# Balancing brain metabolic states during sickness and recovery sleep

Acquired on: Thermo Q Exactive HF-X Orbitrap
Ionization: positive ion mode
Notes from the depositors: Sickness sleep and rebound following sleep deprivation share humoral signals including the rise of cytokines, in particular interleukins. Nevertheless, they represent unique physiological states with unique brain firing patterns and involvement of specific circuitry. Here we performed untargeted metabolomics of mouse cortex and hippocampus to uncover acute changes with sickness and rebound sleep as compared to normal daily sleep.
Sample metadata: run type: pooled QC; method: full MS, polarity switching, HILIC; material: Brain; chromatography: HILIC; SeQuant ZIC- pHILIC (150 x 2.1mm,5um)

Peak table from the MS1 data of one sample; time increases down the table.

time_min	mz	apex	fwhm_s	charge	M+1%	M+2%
10.74	408.1606	2.0e6	6	1	19	-
10.74	343.0533	1.4e6	5	-	-	-
10.74	205.0024	5.4e5	7	-	-	-
10.74	236.9377	3.9e5	10	-	-	-
10.76	84.0443	4.7e6	7	1	4	-
10.76	263.0871	2.2e6	8	-	-	-
10.76	102.0549	1.5e6	7	-	-	-
10.76	404.0249	4.9e5	9	-	-	-
10.76	612.9640	4.7e5	3	-	-	-
10.76	269.0764	4.7e5	8	-	-	-
10.76	394.8909	4.6e5	4	-	-	-
10.76	254.9481	3.6e5	10	-	-	-
10.76	136.0392	3.6e5	8	-	-	-
10.76	481.0614	3.4e5	4	-	-	-
10.76	185.0555	2.6e5	6	-	-	-
10.78	178.9749	2.0e6	4	-	-	-
10.78	287.0869	1.7e6	8	1	17	-
10.78	552.8442	1.4e6	4	-	-	-
10.78	657.0249	7.9e5	4	-	-	-
10.78	241.0816	7.4e5	7	-	-	-
10.78	76.2730	6.7e5	7	-	-	-
10.78	76.2737	4.6e5	7	-	-	-
10.78	212.0698	4.3e5	58	-	-	-
10.78	245.0765	3.6e5	6	-	-	-
10.78	828.2554	2.7e5	8	-	-	-
10.80	98.9841	4.6e6	11	-	-	-
10.80	88.0392	6.0e5	7	-	-	-
10.80	217.0817	2.8e5	4	-	-	-
10.82	187.0001	9.2e5	7	-	-	-
10.82	710.3632	3.5e5	7	-	-	-
10.82	97.0648	3.4e5	3	-	-	-
10.83	194.0203	2.2e6	16	-	-	-
10.83	193.9766	2.2e6	14	-	-	-
10.83	239.9668	2.0e6	22	-	-	-
10.83	176.9839	1.8e6	11	-	-	-
10.83	352.9129	7.4e5	11	-	-	-
10.83	193.9873	7.1e5	8	-	-	-
10.83	193.9818	6.8e5	14	-	-	-
10.83	352.9716	6.5e5	10	-	-	-
10.83	447.1162	4.5e5	3	-	-	-
10.83	362.9636	4.5e5	6	-	-	-
10.83	621.0670	3.7e5	16	-	-	-
10.85	257.9773	2.5e6	19	1	16	21
10.85	726.8307	1.7e6	13	1	18	-
10.85	392.9144	1.7e6	11	-	-	-
10.85	545.9250	1.5e6	12	-	-	-
10.85	621.3172	1.3e6	6	-	-	-
10.85	176.2886	7.1e5	16	-	-	-
10.85	354.8706	5.2e5	10	-	-	-
10.85	95.9953	3.7e5	19	-	-	-
10.85	119.0854	3.6e5	12	-	-	-
10.87	88.2322	5.9e6	13	-	-	-
10.87	550.8678	5.4e6	10	1	13	-
10.87	374.9040	3.9e6	11	1	14	12
10.87	415.9305	3.0e6	16	1	19	18
10.87	194.9816	2.2e6	12	-	-	-
10.87	132.2228	8.1e5	12	-	-	-
10.87	132.2243	7.1e5	11	-	-	-
10.87	537.1647	6.6e5	9	-	-	-
10.87	621.4428	6.4e5	26	-	-	-
10.87	314.9436	5.1e5	19	-	-	-
10.87	446.1189	3.9e5	18	-	-	-
10.87	78.3171	3.9e5	8	-	-	-
10.87	408.8545	3.3e5	8	-	-	-
10.87	590.8113	3.3e5	6	-	-	-
10.89	88.2330	4.7e6	12	-	-	-
10.89	195.0010	4.5e6	18	-	-	-
10.89	194.9946	1.3e6	20	-	-	-
10.89	238.0377	8.0e5	7	-	-	-
10.89	709.6463	8.0e5	10	-	-	-
10.89	177.6575	7.8e5	14	-	-	-
10.89	146.9803	6.0e5	108	-	-	-
10.89	78.3164	5.1e5	9	-	-	-
10.89	80.9730	4.7e5	9	-	-	-
10.89	291.0819	4.6e5	8	-	-	-
10.89	584.8180	4.1e5	8	-	-	-
10.89	351.0145	3.9e5	16	-	-	-
10.91	176.9908	5.9e6	22	-	-	-
10.91	352.8835	2.1e6	13	-	-	-
10.91	552.8559	1.9e6	16	-	-	-
10.91	176.9632	1.8e6	11	-	-	-
10.91	393.9194	9.1e5	16	-	-	-
10.91	728.8204	8.4e5	13	-	-	-
10.91	710.2195	6.8e5	23	-	-	-
10.91	97.0049	6.7e5	12	-	-	-
10.91	902.7952	6.2e5	12	-	-	-
10.91	158.0447	5.7e5	10	-	-	-
10.91	140.9493	5.7e5	9	-	-	-
10.91	572.8148	3.8e5	12	-	-	-
10.91	308.0855	3.8e5	6	-	-	-
10.91	449.8804	3.7e5	8	-	-	-
10.91	610.1833	3.7e5	18	-	-	-
10.91	581.8100	3.6e5	13	-	-	-
10.91	193.2142	3.4e5	16	-	-	-
10.91	117.0909	3.1e5	18	-	-	-
10.93	193.9934	3.9e6	9	-	-	-
10.93	176.9769	3.3e6	17	-	-	-
10.93	352.9864	2.5e6	14	-	-	-
10.93	194.0187	2.5e6	11	-	-	-
10.93	193.9752	2.2e6	21	-	-	-
10.93	95.9965	1.9e6	17	-	-	-
10.93	176.9811	1.6e6	9	-	-	-
10.93	176.9616	1.2e6	17	-	-	-
10.93	621.5669	1.2e6	7	-	-	-
10.93	177.0141	8.9e5	11	-	-	-
10.93	308.0807	7.9e5	9	-	-	-
10.93	193.9881	7.2e5	6	-	-	-
10.93	721.8886	7.1e5	10	-	-	-
10.93	315.9413	7.1e5	16	-	-	-
10.93	123.0402	6.5e5	48	-	-	-
10.93	160.9647	3.4e5	12	-	-	-
10.93	78.9939	3.2e5	16	-	-	-
10.95	176.9534	4.3e6	7	-	-	-
10.95	193.9924	2.3e6	16	-	-	-
10.95	193.9739	5.3e5	14	-	-	-
10.95	828.2551	3.8e5	7	-	-	-
10.95	144.0655	3.0e5	18	-	-	-
10.96	176.9591	1.7e6	10	-	-	-
10.96	176.9854	1.6e6	13	-	-	-
10.96	86.0600	1.4e6	57	-	-	-
10.96	613.1583	1.3e6	10	-	-	-
10.96	277.1027	3.4e5	9	-	-	-
10.98	176.9521	6.0e6	23	-	-	-
10.98	194.0012	4.6e6	13	-	-	-
10.98	376.8927	2.2e6	27	-	-	-
10.98	194.0042	2.0e6	12	-	-	-
10.98	140.0106	1.5e6	18	-	-	-
10.98	410.9458	4.8e5	14	-	-	-
10.98	247.1663	4.7e5	35	-	-	-
10.98	164.0668	3.7e5	33	-	-	-
10.98	129.1102	3.2e5	26	-	-	-
10.98	111.0440	3.1e5	17	-	-	-
11.00	709.7892	7.7e5	17	-	-	-
11.00	212.0885	4.4e5	8	-	-	-
11.00	90.0913	4.2e5	17	-	-	-
11.00	119.0895	4.1e5	190	-	-	-
11.00	193.1335	4.0e5	28	-	-	-
11.00	447.1164	2.7e5	39	-	-	-
11.02	109.0760	6.2e5	16	-	-	-
11.02	327.2525	5.1e5	65	-	-	-
11.02	240.1420	4.2e5	288	-	-	-
11.02	171.1491	4.0e5	19	-	-	-
11.02	544.4566	3.8e5	9	-	-	-
11.02	176.9419	3.7e5	6	-	-	-
11.06	352.9489	1.6e6	28	-	-	-
11.06	212.1007	4.9e5	12	-	-	-
11.06	176.9290	3.5e5	33	-	-	-
11.06	376.9008	3.5e5	9	-	-	-
11.06	348.0698	2.9e5	11	-	-	-
11.06	211.0966	2.7e5	22	-	-	-
11.08	263.0871	9.6e5	8	-	-	-
11.08	194.0067	5.6e5	9	-	-	-
11.08	612.7656	4.9e5	10	-	-	-
11.08	176.9433	3.8e5	11	-	-	-
11.09	135.1015	3.2e6	25	-	-	-
11.09	260.1966	2.7e6	11	1	13	-
11.09	710.0760	7.5e5	15	-	-	-
11.09	828.0870	4.6e5	10	-	-	-
11.09	249.0715	4.5e5	8	-	-	-
11.09	245.0767	3.7e5	7	-	-	-
11.09	194.0138	2.8e5	15	-	-	-
11.11	126.1025	2.2e6	14	1	9	-
11.11	176.9502	1.1e6	8	-	-	-
11.11	212.0889	3.9e5	10	-	-	-
11.11	105.0739	3.9e5	8	-	-	-
11.11	779.4266	3.9e5	11	-	-	-
11.11	139.0502	2.7e5	10	-	-	-
11.13	621.1922	4.9e5	11	-	-	-
11.13	172.1160	3.3e5	55	-	-	-
11.15	98.9841	3.9e6	8	-	-	-
11.15	709.9329	9.8e5	26	-	-	-
11.15	714.8081	8.4e5	6	-	-	-
11.15	212.0892	5.0e5	18	-	-	-
11.15	150.0549	3.1e5	12	-	-	-
11.15	89.0709	3.1e5	32	-	-	-
11.17	193.9929	1.4e6	15	-	-	-
11.17	165.0880	3.7e5	29	-	-	-
11.19	205.1545	1.1e6	10	-	-	-
11.19	74.0963	7.4e5	64	-	-	-
11.19	714.5582	4.6e5	25	-	-	-
11.19	621.0661	4.1e5	11	-	-	-
11.21	176.9528	2.8e6	6	-	-	-
11.21	188.1154	1.1e6	8	-	-	-
11.21	375.2233	2.6e5	8	-	-	-
11.22	659.6701	3.7e5	19	-	-	-
11.24	105.1039	5.6e5	4	-	-	-
11.24	259.0212	3.6e5	7	-	-	-
11.24	882.8304	2.9e5	20	-	-	-
11.26	178.9753	4.2e6	29	-	-	-
11.26	194.0209	5.5e5	27	-	-	-
11.26	258.1099	2.7e5	25	-	-	-
11.26	779.3352	2.7e5	9	-	-	-
11.28	659.9008	3.6e5	13	-	-	-
11.30	659.7459	4.5e5	19	-	-	-
11.30	714.9759	3.6e5	9	-	-	-
11.32	124.0968	2.3e6	169	-	-	-
11.32	176.9883	9.5e5	8	-	-	-
11.32	619.9950	3.0e5	6	-	-	-
11.34	444.0310	1.3e6	9	1	11	-
11.34	352.9240	9.5e5	4	-	-	-
